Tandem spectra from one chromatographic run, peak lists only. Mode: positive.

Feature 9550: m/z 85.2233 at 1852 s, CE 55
59.6575: 89.7
63.0666: 100.0
82.2235: 89.3

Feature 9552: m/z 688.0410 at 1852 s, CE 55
53.7503: 90.5
55.7330: 93.9
75.1423: 94.9
93.3329: 88.8
95.5024: 92.3
114.1863: 89.0
154.9557: 90.4
196.8552: 93.5
228.5360: 86.9
437.2710: 100.0

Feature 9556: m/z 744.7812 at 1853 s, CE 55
193.9814: 88.1
206.6877: 90.5
317.4702: 100.0
370.4622: 92.2
373.3383: 88.3
381.7273: 94.3

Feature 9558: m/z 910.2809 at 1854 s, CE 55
76.9495: 63.3
76.9711: 61.5
115.1404: 79.3
116.8990: 78.7
382.2386: 100.0
453.5412: 80.4
472.5700: 78.8
763.6647: 86.4

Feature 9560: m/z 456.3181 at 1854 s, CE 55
52.6694: 84.5
58.4148: 88.9
146.2496: 97.3
237.0285: 87.8
311.3400: 100.0
428.5989: 95.8

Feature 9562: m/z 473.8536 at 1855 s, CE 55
61.0964: 66.4
81.9453: 95.8
375.7495: 100.0

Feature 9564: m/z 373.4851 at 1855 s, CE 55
53.0082: 61.9
71.0984: 100.0
157.8260: 76.9
194.9979: 68.2
223.1431: 79.7
261.2720: 80.9

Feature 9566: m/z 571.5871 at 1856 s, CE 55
52.4049: 72.2
67.6538: 77.1
91.8308: 77.0
98.7169: 87.6
105.8384: 100.0
110.4058: 74.2
389.1953: 88.3

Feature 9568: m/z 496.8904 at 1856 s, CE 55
55.2161: 81.4
56.9940: 84.3
61.2061: 85.6
83.7966: 82.3
213.4604: 92.4
273.3993: 93.5
388.9969: 100.0

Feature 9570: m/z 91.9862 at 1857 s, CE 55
56.2024: 100.0
58.6114: 93.6
65.0723: 99.9
87.7119: 87.2

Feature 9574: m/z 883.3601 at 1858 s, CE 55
107.0292: 88.4
109.0224: 82.8
199.8729: 84.2
200.0646: 96.4
427.0925: 90.6
867.5400: 100.0

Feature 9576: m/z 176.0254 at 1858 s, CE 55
51.4562: 90.1
63.6289: 100.0
63.8085: 95.2
162.9157: 98.0

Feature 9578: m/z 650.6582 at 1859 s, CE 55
61.8465: 77.7
62.7762: 79.3
275.6842: 99.1
297.1254: 93.4
541.0776: 100.0

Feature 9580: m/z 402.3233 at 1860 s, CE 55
60.0538: 72.3
147.9946: 79.9
185.6599: 88.1
341.4932: 100.0

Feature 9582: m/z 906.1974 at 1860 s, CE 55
89.9229: 72.1
100.8761: 73.6
141.0947: 86.7
189.8111: 83.9
217.0052: 90.7
321.6821: 76.8
398.2580: 77.9
546.7413: 97.8
553.6890: 100.0
811.2505: 87.3

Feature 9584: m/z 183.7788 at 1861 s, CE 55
59.3690: 100.0
63.8662: 98.9
65.6806: 91.1
66.3643: 85.9
73.1151: 91.2
121.8997: 98.2
145.8393: 95.8
149.5212: 91.2
150.0633: 90.8

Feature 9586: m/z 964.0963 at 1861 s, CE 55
121.1122: 68.8
163.1228: 74.9
202.0299: 87.6
243.1389: 81.8
385.7874: 77.1
447.5452: 76.7
499.7597: 92.4
634.6707: 100.0

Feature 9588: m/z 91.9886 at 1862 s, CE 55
51.1751: 100.0
54.7229: 99.1

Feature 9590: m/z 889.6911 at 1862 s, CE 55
74.1330: 86.3
103.4186: 100.0
118.4246: 90.5
135.9425: 87.9
148.5269: 94.0
173.6972: 93.6
222.1508: 83.0
367.7380: 96.7

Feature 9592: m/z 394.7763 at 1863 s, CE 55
53.6523: 72.4
57.3920: 79.9
63.0353: 93.8
70.5761: 85.4
121.1728: 86.3
192.2498: 100.0
211.8491: 97.2
337.6591: 99.4

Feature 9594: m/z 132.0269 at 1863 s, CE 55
50.3948: 70.1
52.7487: 69.6
60.1559: 87.7
69.7992: 84.1
84.4486: 94.5
88.2031: 100.0

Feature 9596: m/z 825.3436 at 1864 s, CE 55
78.0685: 87.8
124.1033: 85.6
178.1405: 84.6
284.3241: 100.0
697.6182: 93.6

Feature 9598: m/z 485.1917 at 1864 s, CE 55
58.6786: 72.9
60.6187: 66.5
68.9317: 71.7
81.6354: 77.7
108.7088: 98.0
110.1950: 74.2
152.3725: 94.2
243.4488: 100.0
346.7073: 76.7

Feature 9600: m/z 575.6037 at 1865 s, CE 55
53.8245: 73.6
54.1610: 77.0
54.8115: 85.0
102.6759: 84.8
108.7402: 93.7
135.2280: 97.6
167.7954: 100.0

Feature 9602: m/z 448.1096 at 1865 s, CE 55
95.9718: 85.0
149.8116: 84.1
253.7586: 96.2
304.1514: 96.7
328.1094: 84.6
352.2303: 85.0
382.0416: 85.7
387.4409: 100.0
413.5054: 96.6
428.1070: 99.0

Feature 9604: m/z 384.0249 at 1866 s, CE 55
51.8579: 71.3
66.8551: 100.0
97.1591: 74.9
129.7858: 69.0
150.3057: 75.0
185.4126: 79.0
207.6086: 82.1
315.3693: 85.6
328.4646: 76.3
333.3752: 81.8

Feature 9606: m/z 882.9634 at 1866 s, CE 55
145.9751: 85.2
181.0486: 79.5
329.9998: 78.2
414.2485: 100.0
571.8732: 82.2

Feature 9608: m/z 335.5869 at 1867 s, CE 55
55.2786: 89.8
58.2203: 83.0
65.2054: 79.1
75.3538: 87.3
80.4672: 79.4
87.4593: 100.0
103.5840: 91.2
188.6415: 94.6
206.8677: 92.9
314.4487: 96.5

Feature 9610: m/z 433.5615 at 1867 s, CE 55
62.1914: 79.3
64.6373: 83.3
148.6727: 100.0
193.9821: 91.7
209.2708: 97.4
217.2568: 97.3

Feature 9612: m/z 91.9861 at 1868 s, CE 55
51.1102: 89.7
57.5702: 94.0
58.4986: 87.7
66.9050: 95.8
74.6304: 100.0

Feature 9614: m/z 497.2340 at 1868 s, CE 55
53.4141: 79.6
59.6482: 78.5
89.7162: 100.0
127.1976: 95.1
128.8502: 95.2
132.6785: 83.6
159.1097: 90.0
461.3161: 93.3

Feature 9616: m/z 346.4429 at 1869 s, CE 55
73.6164: 100.0
77.5289: 84.8
84.3169: 93.3
98.2040: 91.8
138.2626: 98.2
197.7194: 93.3
288.1561: 94.9

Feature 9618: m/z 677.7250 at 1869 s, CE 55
88.9205: 99.8
188.1668: 100.0
261.7603: 99.7
402.1442: 91.7
456.1812: 97.2

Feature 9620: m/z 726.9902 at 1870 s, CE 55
62.0510: 72.9
66.9953: 72.8
97.9904: 85.3
149.0040: 88.6
176.9609: 90.5
196.0556: 90.4
281.9726: 96.4
336.0624: 79.3
369.7577: 92.0
627.0012: 100.0

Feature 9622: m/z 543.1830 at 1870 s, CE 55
50.2695: 61.5
73.0888: 74.9
73.9038: 69.0
77.7082: 78.2
138.6711: 79.5
340.5069: 76.9
503.4020: 100.0

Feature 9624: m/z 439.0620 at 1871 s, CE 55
51.4338: 95.1
103.6099: 89.5
121.1365: 100.0
132.2404: 92.2

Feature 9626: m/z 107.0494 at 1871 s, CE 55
52.0121: 88.8
53.9401: 75.7
57.0829: 88.2
75.0990: 76.6
78.9762: 100.0
83.0510: 96.5
83.8828: 95.1
90.8778: 95.6
98.9077: 81.6
99.0125: 75.9

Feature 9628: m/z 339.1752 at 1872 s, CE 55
59.1757: 75.6
66.7827: 100.0
67.1376: 80.0
74.6038: 77.1
75.2457: 69.8
79.8483: 89.5
93.4323: 75.7
108.8360: 77.8
182.4431: 79.2
183.2647: 94.2

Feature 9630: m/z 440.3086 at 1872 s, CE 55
75.8983: 85.9
75.9025: 83.5
135.8867: 82.6
209.9266: 91.1
267.9566: 100.0

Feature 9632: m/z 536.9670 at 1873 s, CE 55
129.1080: 74.8
159.0765: 92.1
252.1982: 100.0
295.9780: 93.5
321.8904: 88.3

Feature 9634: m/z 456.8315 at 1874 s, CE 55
65.8195: 79.2
82.9716: 99.4
95.2683: 100.0
115.4997: 88.5
126.6882: 90.2
148.2939: 87.9

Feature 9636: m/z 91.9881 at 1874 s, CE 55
50.4339: 79.8
59.4749: 100.0
69.9153: 79.7

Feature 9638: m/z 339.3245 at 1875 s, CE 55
96.9514: 100.0
107.9896: 91.7
190.8901: 99.6
235.1272: 97.0

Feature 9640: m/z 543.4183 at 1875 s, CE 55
56.9270: 71.8
87.0874: 72.5
206.1750: 86.8
305.2348: 73.1
525.6632: 100.0

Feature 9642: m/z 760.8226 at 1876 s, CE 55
54.1795: 61.1
69.7660: 71.2
90.2837: 69.2
108.7440: 72.0
115.4504: 69.9
155.3665: 74.2
170.1322: 75.2
209.1238: 84.5
748.1987: 100.0

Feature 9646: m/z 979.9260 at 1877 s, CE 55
78.9639: 78.3
181.0861: 80.5
227.9698: 74.8
345.0235: 84.2
556.3176: 100.0
788.0851: 80.7
902.6050: 90.0
947.4354: 91.4

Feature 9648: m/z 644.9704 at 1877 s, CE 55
54.3292: 73.4
62.8458: 86.8
65.3956: 96.9
66.0670: 84.8
67.5480: 77.4
74.1691: 88.8
74.4965: 85.2
90.5256: 100.0
92.3078: 90.5

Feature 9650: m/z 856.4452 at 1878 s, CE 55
85.8592: 89.2
105.4419: 94.5
121.8151: 100.0
141.9559: 90.1
235.5493: 87.3
305.4878: 78.4
699.7156: 99.8
746.1700: 92.6

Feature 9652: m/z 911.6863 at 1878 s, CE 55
65.8808: 67.0
128.0426: 100.0
164.9765: 74.7
211.1578: 78.9
261.9087: 88.1
409.2898: 81.9

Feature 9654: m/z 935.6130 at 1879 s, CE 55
68.0720: 62.2
243.2988: 68.8
459.4610: 82.5
569.2132: 68.5
630.3754: 73.5
651.0276: 87.9
719.9671: 78.2
812.0450: 86.4
919.0297: 100.0

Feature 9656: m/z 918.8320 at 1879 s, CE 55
80.9349: 73.2
85.0203: 73.5
88.0558: 74.6
113.1333: 100.0
161.0771: 78.7
185.7766: 85.2
299.0522: 86.8
370.1644: 94.7
513.2035: 83.9
539.5661: 96.0

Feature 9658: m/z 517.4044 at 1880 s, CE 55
51.9996: 77.2
318.3720: 100.0
420.4624: 96.0
438.2728: 96.2

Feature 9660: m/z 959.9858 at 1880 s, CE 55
69.9300: 87.7
314.8761: 83.2
370.8207: 76.3
434.4060: 81.7
472.9805: 81.6
799.3613: 100.0
800.9568: 89.3

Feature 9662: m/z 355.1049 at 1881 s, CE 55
61.9366: 72.9
81.9676: 94.6
140.0156: 77.2
333.0784: 100.0

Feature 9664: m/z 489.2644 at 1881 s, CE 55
67.3032: 86.2
76.4275: 90.7
103.6730: 84.7
207.3714: 93.2
223.9115: 89.0
236.0075: 100.0

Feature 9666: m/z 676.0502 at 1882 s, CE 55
159.1199: 80.4
220.9592: 75.0
228.1207: 75.9
271.0284: 73.9
461.1353: 100.0

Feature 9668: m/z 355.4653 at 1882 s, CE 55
53.0142: 88.9
59.9030: 87.7
87.1023: 85.3
117.1490: 75.2
247.7938: 80.2
248.2464: 75.8
270.8264: 100.0

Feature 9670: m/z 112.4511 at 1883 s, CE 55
53.1857: 79.2
55.1258: 89.1
55.3258: 74.4
58.4058: 96.2
63.5198: 87.2
67.1155: 100.0

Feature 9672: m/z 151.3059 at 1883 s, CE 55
58.4540: 83.7
67.1367: 100.0
97.5045: 99.2
106.6396: 91.1

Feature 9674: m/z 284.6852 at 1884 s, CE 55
53.6922: 77.8
54.1771: 85.2
57.1867: 78.2
61.3820: 78.8
80.6034: 90.3
135.5148: 87.5
175.6947: 91.7
203.2720: 98.7
263.9142: 100.0

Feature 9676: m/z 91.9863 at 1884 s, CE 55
54.9521: 77.1
56.3896: 100.0
57.2975: 85.3
60.4058: 79.0
62.2844: 79.8

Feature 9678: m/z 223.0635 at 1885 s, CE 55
61.5195: 78.7
84.8379: 81.3
93.6822: 100.0
132.0273: 86.9
161.5945: 94.5

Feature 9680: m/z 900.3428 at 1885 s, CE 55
73.4897: 88.6
96.3239: 100.0
115.2589: 91.9
166.7720: 94.3
181.5930: 95.9

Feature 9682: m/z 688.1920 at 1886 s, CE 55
77.8248: 81.3
79.6769: 74.7
80.6621: 86.2
267.1557: 88.9
290.3730: 91.0
296.4224: 100.0
298.3251: 96.7

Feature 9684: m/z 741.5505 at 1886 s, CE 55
54.9472: 58.9
63.0047: 74.2
73.1076: 71.1
217.0250: 71.3
362.9870: 85.6
431.1332: 100.0
586.7133: 79.0

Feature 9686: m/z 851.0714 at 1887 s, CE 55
331.3157: 90.4
456.3480: 85.1
710.2884: 100.0
717.7763: 94.0

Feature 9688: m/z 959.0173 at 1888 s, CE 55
72.4520: 88.7
93.1469: 70.6
96.1569: 90.0
173.4945: 93.8
243.9513: 84.5
326.9510: 91.1
617.0482: 100.0

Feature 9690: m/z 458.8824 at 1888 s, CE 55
56.6355: 77.1
57.2330: 82.9
59.5509: 79.9
65.1220: 96.1
72.6214: 76.0
78.5838: 84.0
117.5998: 100.0
152.2137: 82.2
244.8322: 90.7

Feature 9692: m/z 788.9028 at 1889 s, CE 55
81.0930: 74.1
185.9028: 93.3
204.0984: 97.8
511.6607: 85.1
598.8116: 85.6
725.1623: 94.1
784.2358: 100.0

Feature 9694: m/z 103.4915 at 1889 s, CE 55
50.6651: 75.4
50.6678: 88.2
53.4131: 80.5
88.4561: 100.0
88.9826: 99.6

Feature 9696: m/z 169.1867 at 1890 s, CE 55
80.1215: 91.3
100.3231: 94.6
124.4559: 100.0

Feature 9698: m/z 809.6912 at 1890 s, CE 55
60.0150: 82.8
131.8775: 87.5
193.9814: 83.2
401.4097: 100.0
713.1293: 98.3

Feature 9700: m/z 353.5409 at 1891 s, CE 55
52.6537: 65.1
77.4035: 75.2
78.7735: 100.0
123.6223: 91.6
146.8703: 84.2
173.7801: 87.6

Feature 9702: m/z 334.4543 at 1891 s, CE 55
57.0880: 64.9
91.9901: 79.5
98.0187: 84.7
103.9107: 78.1
246.8538: 100.0

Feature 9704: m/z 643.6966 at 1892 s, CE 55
90.1035: 88.9
113.9992: 80.6
159.1731: 90.2
460.4548: 100.0

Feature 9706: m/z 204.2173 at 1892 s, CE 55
51.4651: 76.0
56.2431: 73.5
56.5063: 74.5
60.4303: 66.9
69.7642: 79.1
77.1920: 70.3
152.7041: 81.2
196.7377: 100.0

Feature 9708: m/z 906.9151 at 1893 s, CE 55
427.0319: 78.0
439.7102: 78.9
480.3077: 89.5
591.2545: 76.3
616.6033: 88.3
627.2541: 100.0
739.2378: 89.3

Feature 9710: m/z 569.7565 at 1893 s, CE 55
100.0090: 87.5
223.9644: 76.3
233.7708: 80.8
243.8281: 94.1
353.3189: 100.0
562.4761: 98.3

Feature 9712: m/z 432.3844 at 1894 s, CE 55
52.3028: 89.6
59.6786: 91.5
61.2126: 82.4
82.4006: 87.9
113.6591: 97.0
121.1838: 94.4
133.1993: 98.2
170.0843: 100.0
186.3885: 97.4
230.5250: 97.8

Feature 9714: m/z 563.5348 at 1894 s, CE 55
53.5956: 69.0
54.0071: 61.6
102.2803: 68.2
109.6015: 74.4
136.5015: 100.0
163.5619: 85.7
208.4853: 75.6
289.3607: 97.4
293.0473: 85.0

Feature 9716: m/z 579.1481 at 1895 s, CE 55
64.0102: 80.5
148.1653: 87.5
168.8791: 82.0
207.1562: 94.0
210.2398: 100.0
307.1459: 92.4
538.6122: 89.1

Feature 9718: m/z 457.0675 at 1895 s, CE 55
80.5776: 80.6
82.3472: 89.7
83.8380: 81.6
89.4251: 98.2
93.0627: 84.0
96.7687: 85.3
127.4380: 90.7
179.8208: 100.0

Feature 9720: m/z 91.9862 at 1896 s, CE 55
54.3364: 75.9
69.5794: 75.3
74.7431: 78.2
86.4195: 100.0

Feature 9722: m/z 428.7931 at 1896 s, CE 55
55.9845: 84.5
104.0251: 92.9
106.8855: 87.9
156.0483: 91.4
320.3837: 93.9
371.8912: 100.0

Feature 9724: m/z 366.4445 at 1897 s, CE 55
70.9553: 76.5
74.8872: 70.4
89.0913: 84.1
100.0883: 93.4
109.9530: 75.4
114.8658: 85.6
318.1769: 83.8
332.2897: 100.0
341.4215: 87.9

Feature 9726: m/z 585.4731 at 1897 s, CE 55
89.9453: 100.0
108.1282: 96.1
533.8633: 98.8
543.3647: 92.7

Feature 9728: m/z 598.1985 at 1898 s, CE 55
61.9426: 76.2
452.0775: 100.0

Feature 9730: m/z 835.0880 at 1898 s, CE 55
61.9848: 59.9
62.0826: 59.7
105.9512: 67.1
115.0521: 70.2
289.7063: 87.6
762.8039: 100.0

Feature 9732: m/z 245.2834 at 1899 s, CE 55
62.7722: 100.0
75.7855: 90.5
80.3283: 97.9
94.1066: 85.0
94.4329: 87.8

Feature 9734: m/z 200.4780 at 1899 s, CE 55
53.3401: 66.3
55.3198: 74.6
65.2726: 100.0
72.2279: 84.3
81.1751: 79.0
81.4211: 88.2
168.9667: 82.7

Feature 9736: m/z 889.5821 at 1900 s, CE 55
87.0381: 72.7
364.9496: 88.6
553.8426: 73.1
556.5148: 100.0
625.9054: 89.3
631.2919: 83.0

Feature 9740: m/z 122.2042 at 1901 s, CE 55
59.0173: 66.8
65.6536: 81.7
71.0989: 77.6
78.4308: 74.9
97.8487: 73.1
105.7141: 76.8
119.3112: 100.0

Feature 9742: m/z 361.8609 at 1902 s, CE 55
51.7238: 85.9
59.1957: 88.6
59.3998: 93.8
61.6661: 88.0
141.8423: 96.0
252.6183: 100.0

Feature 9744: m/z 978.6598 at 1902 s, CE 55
180.1256: 68.4
506.8793: 100.0
535.1769: 76.8
719.1770: 84.8
957.4240: 86.5

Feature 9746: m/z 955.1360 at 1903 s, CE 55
77.0177: 73.7
382.2227: 89.4
604.3814: 93.4
927.2100: 100.0
933.7308: 97.4

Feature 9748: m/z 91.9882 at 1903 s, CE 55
55.6898: 73.7
58.5706: 98.3
62.6854: 85.0
63.3195: 86.4
78.0882: 100.0
78.4761: 84.8
84.2360: 98.3

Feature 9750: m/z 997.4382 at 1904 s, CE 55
71.8801: 89.4
87.0034: 78.9
95.8905: 100.0
217.9288: 92.1
233.1801: 85.7
947.4111: 95.3

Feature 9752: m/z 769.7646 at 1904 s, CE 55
53.9867: 66.0
138.9021: 91.4
588.5271: 100.0
642.2479: 87.4

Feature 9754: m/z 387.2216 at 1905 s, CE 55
51.5071: 72.4
53.1723: 94.3
60.6385: 73.1
116.2497: 73.8
116.8309: 80.5
137.7723: 76.7
160.0142: 89.4
167.4382: 81.7
200.4438: 100.0

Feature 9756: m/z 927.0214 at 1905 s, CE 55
176.1322: 82.2
228.2443: 100.0
356.4204: 88.0
450.2783: 87.9
876.0366: 90.6

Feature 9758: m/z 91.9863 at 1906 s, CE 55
54.0247: 74.2
61.2294: 75.8
62.6512: 80.5
81.3473: 100.0

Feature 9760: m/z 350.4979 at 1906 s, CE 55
80.5870: 85.3
100.9234: 76.9
107.1708: 87.3
115.6704: 82.2
172.5434: 86.0
188.3164: 86.2
234.4142: 89.0
236.1190: 95.6
236.6052: 100.0
319.5642: 88.1

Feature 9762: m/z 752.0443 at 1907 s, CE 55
66.0373: 54.8
89.9462: 70.3
102.9488: 65.6
239.8164: 69.5
287.8892: 74.2
290.3638: 71.2
297.7536: 89.3
320.8019: 70.8
403.8148: 71.6
639.2651: 100.0

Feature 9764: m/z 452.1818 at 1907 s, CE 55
50.3875: 86.9
55.3142: 96.4
57.8737: 79.9
167.0011: 100.0
349.5085: 92.4
407.8419: 94.4

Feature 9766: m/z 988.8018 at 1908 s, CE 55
72.0830: 96.7
110.9494: 100.0
115.9994: 93.8
257.8421: 97.3

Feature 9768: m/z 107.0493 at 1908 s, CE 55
66.3675: 84.9
66.4855: 76.9
67.0551: 87.0
75.5103: 83.1
81.9090: 85.4
83.8039: 93.6
88.8531: 100.0

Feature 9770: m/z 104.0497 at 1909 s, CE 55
54.5040: 93.5
59.6291: 82.2
63.1536: 100.0
67.9686: 91.1

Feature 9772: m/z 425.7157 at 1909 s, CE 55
50.5378: 81.2
52.0394: 80.3
64.4337: 97.5
65.8753: 94.0
181.2084: 85.5
374.7953: 100.0

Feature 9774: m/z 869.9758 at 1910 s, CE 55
79.0853: 77.4
85.0582: 80.8
110.8506: 76.3
177.8023: 84.4
444.2148: 90.8
750.2247: 100.0
773.7745: 99.0

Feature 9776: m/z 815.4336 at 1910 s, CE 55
71.0804: 65.2
631.4415: 89.5
700.7225: 100.0
722.6519: 86.2

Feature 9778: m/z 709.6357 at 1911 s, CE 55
65.1834: 66.9
67.4976: 70.8
79.5523: 74.1
136.7451: 100.0
165.6520: 78.8
324.5431: 87.3
529.5576: 88.8
580.5840: 90.2

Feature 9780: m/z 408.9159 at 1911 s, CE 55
126.0804: 74.3
187.1607: 66.9
372.7453: 74.7
390.2348: 100.0

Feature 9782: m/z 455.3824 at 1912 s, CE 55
67.0249: 79.5
83.9654: 84.3
268.3272: 100.0
340.7039: 94.9
446.7122: 93.8

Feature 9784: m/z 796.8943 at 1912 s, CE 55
148.1427: 100.0
163.8504: 75.6
231.0069: 84.3
255.9877: 80.5
511.5854: 82.2
588.8846: 98.8
700.7366: 85.4

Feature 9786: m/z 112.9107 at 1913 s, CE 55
54.0361: 80.3
56.9166: 75.0
72.0075: 100.0
103.1352: 81.4

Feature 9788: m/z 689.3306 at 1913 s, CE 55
139.0930: 98.0
171.2197: 96.9
186.8501: 97.2
229.9897: 100.0
350.8932: 86.1

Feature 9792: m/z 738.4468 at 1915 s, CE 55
106.1354: 88.3
489.5333: 100.0
506.7675: 84.6
723.7605: 94.0

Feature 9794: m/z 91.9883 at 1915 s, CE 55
51.8789: 75.7
66.5888: 99.7
69.8195: 89.4
79.1454: 100.0
81.3968: 89.2

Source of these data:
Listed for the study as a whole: Human (Intestinal bacteria), Mouse (Intestinal bacteria), Bacteroides (B.fragilis and B.thetaiotaomicron)
Acquired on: Thermo Q-Exactive HF
Run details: treatment: 13C-labelled inulin tracer; time: 24 h; material: microbial cells; method: Fmoc-derivatization-LC-HRMS; sample source: mouse feces
Dataset: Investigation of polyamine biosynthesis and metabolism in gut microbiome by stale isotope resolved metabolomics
